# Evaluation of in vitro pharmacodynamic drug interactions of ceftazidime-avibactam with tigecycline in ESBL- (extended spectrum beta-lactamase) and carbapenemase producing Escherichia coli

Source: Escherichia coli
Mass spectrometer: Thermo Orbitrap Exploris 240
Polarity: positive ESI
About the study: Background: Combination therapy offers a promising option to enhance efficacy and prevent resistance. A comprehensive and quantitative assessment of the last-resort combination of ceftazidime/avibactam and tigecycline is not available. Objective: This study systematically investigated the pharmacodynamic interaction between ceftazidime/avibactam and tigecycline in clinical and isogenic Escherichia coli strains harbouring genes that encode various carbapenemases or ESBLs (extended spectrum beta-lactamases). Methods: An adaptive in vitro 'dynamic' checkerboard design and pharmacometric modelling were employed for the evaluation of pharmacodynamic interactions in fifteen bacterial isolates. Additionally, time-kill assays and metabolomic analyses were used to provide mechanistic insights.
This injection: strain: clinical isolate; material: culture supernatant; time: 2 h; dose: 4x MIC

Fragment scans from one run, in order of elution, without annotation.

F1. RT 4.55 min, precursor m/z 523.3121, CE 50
70.065 → 100
86.096 → 35
110.072 → 71
120.080 → 98
500.138 → 31

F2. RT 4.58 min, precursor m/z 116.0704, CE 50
70.065 → 100
116.071 → 22

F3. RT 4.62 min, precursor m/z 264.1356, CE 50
70.065 → 100
71.068 → 37

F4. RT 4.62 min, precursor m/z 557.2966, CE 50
70.065 → 100
99.017 → 16
113.926 → 18
125.437 → 18
228.409 → 97
228.440 → 36

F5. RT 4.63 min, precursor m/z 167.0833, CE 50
104.057 → 14
120.081 → 14
121.084 → 100
132.052 → 3

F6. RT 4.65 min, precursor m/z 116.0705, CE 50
70.065 → 100
116.071 → 21

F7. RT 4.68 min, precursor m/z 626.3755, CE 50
69.067 → 52
70.065 → 100
86.096 → 64
333.223 → 54
575.344 → 61

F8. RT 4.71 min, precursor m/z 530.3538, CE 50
58.160 → 12
58.403 → 13
70.065 → 67
86.097 → 44
103.311 → 16
115.499 → 13
149.171 → 15
228.373 → 23
228.420 → 100
228.475 → 20

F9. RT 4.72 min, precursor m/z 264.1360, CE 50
70.065 → 100
71.068 → 36

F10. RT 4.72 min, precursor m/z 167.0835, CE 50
104.057 → 12
120.081 → 15
121.084 → 100

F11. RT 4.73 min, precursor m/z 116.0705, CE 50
70.065 → 100
116.070 → 20

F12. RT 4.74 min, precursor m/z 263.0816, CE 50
70.065 → 100

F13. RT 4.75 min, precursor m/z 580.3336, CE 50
70.065 → 79
97.576 → 6
115.198 → 6
161.083 → 6
228.417 → 100
263.139 → 15
273.433 → 7

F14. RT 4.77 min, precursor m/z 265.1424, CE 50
70.065 → 100
71.068 → 40
72.072 → 5
72.080 → 4
120.081 → 4

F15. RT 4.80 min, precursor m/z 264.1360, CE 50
70.065 → 100
71.068 → 36

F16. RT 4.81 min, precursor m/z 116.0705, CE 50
70.065 → 100
116.071 → 20

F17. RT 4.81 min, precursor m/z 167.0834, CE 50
104.057 → 13
120.081 → 13
121.084 → 100

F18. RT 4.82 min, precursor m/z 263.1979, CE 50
70.065 → 100

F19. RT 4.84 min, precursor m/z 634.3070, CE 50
70.065 → 100
263.139 → 18
347.664 → 6
356.207 → 6

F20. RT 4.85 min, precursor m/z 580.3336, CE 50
70.065 → 100
80.441 → 8
155.360 → 8
164.096 → 9
170.607 → 9
228.418 → 77
263.139 → 20
322.550 → 9

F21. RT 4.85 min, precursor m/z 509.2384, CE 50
69.615 → 14
70.065 → 15
81.455 → 14
228.417 → 100

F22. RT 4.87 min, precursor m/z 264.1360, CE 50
70.065 → 100
71.068 → 38

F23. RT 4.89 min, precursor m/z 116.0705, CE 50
70.065 → 100
116.070 → 20

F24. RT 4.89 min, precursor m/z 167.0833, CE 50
104.058 → 15
120.081 → 15
121.084 → 100

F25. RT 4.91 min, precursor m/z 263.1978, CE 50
70.065 → 100

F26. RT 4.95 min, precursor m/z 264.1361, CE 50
70.065 → 100
71.068 → 37

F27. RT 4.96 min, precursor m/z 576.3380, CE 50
70.065 → 100
72.081 → 30
439.394 → 30
461.275 → 36

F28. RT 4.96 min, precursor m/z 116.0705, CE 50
70.065 → 100
116.071 → 21

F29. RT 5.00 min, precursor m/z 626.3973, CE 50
70.065 → 85
113.134 → 44
169.133 → 73
197.129 → 97
256.177 → 100
402.710 → 49

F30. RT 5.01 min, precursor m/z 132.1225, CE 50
43.054 → 3
44.049 → 12
86.096 → 100

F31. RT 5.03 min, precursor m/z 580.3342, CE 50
70.065 → 100
223.892 → 4
263.141 → 17
449.422 → 4

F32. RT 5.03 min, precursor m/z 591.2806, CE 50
70.065 → 71
228.418 → 100
325.286 → 14
496.183 → 15

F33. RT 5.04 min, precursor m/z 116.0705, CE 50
70.065 → 100
116.071 → 22

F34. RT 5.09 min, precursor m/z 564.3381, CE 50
62.469 → 19
70.061 → 19
70.065 → 100
116.071 → 15
146.221 → 15
162.386 → 14
228.403 → 46
228.435 → 32

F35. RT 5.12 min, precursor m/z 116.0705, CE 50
70.065 → 100
116.071 → 21

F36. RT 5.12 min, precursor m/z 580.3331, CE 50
70.065 → 100
78.406 → 7
117.699 → 7
228.425 → 46
263.139 → 24
329.186 → 8

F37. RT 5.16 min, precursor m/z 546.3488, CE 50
70.065 → 100
84.081 → 43
86.097 → 78
116.071 → 58
149.807 → 35

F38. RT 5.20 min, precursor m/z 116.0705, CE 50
70.065 → 100
116.071 → 20

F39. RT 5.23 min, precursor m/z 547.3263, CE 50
70.065 → 100
70.899 → 35
86.096 → 84
93.986 → 46
109.037 → 36
116.070 → 57
246.936 → 32

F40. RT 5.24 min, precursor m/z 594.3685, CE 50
70.065 → 60
84.081 → 64
91.054 → 96
120.081 → 50
200.955 → 32
259.146 → 100
260.149 → 57
276.171 → 87
277.172 → 33
337.319 → 30
389.653 → 35

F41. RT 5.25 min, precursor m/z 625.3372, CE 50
70.065 → 74
72.081 → 35
84.081 → 63
91.054 → 55
193.249 → 31
231.148 → 33
259.144 → 100
268.209 → 31
276.172 → 95
315.857 → 33

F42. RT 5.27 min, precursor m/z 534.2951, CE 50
70.065 → 100
72.081 → 96
159.114 → 49
228.271 → 36
284.213 → 34
330.234 → 36
358.071 → 34
418.482 → 34

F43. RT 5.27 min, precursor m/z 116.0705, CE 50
70.065 → 100
116.071 → 23

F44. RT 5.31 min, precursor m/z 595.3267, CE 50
70.065 → 39
84.081 → 52
89.105 → 30
120.081 → 47
217.137 → 34
259.143 → 100
276.171 → 86
322.312 → 29
373.873 → 31

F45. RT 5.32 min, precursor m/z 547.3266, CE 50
70.065 → 59
72.081 → 35
84.081 → 53
86.096 → 95
116.071 → 81
211.145 → 39
228.170 → 44
247.889 → 40
287.028 → 30
329.187 → 32
448.216 → 100

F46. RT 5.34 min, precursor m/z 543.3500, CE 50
70.065 → 65
86.097 → 43
125.071 → 46
209.129 → 100
220.867 → 46
226.155 → 82
240.853 → 35

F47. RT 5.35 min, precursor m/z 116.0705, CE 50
70.065 → 100
116.071 → 22

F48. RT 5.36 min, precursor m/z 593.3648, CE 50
150.964 → 45
259.145 → 56
276.171 → 100
398.731 → 51

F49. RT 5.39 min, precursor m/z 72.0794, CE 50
55.054 → 100
57.057 → 15
72.081 → 90

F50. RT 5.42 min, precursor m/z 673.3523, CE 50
95.084 → 80
255.313 → 76
397.172 → 100
663.901 → 86

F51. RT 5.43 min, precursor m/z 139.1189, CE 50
44.049 → 3
47.053 → 11
74.087 → 17
92.110 → 100

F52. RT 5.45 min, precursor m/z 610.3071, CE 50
65.704 → 12
70.065 → 48
83.138 → 12
91.053 → 12
213.715 → 12
228.366 → 23
228.420 → 100
228.466 → 13
251.360 → 12

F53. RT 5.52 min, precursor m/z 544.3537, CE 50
70.065 → 61
84.081 → 53
209.128 → 71
210.132 → 40
226.155 → 100
227.158 → 50
304.870 → 30
454.138 → 32
532.698 → 32

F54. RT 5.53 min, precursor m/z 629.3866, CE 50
70.065 → 100
72.081 → 36
155.117 → 55
169.134 → 43
261.895 → 40
315.067 → 31
334.938 → 32
449.868 → 31

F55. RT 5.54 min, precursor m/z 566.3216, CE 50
72.081 → 100
86.096 → 35
159.113 → 36
229.212 → 27

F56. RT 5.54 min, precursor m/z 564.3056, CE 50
70.065 → 100
72.081 → 50
116.069 → 44
233.868 → 38
325.172 → 37

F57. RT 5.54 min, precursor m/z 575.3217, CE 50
70.065 → 89
84.081 → 31
122.053 → 33
125.071 → 38
158.983 → 30
209.128 → 100
226.155 → 69

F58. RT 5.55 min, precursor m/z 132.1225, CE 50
44.049 → 9
69.070 → 15
86.096 → 100

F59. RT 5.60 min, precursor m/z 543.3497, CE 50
70.065 → 96
86.097 → 42
123.974 → 41
209.128 → 100
226.156 → 59
295.341 → 42

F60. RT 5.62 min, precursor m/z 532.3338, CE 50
70.065 → 100
72.081 → 89
116.072 → 33
118.087 → 38
138.150 → 37
174.050 → 34
309.245 → 39
445.776 → 35
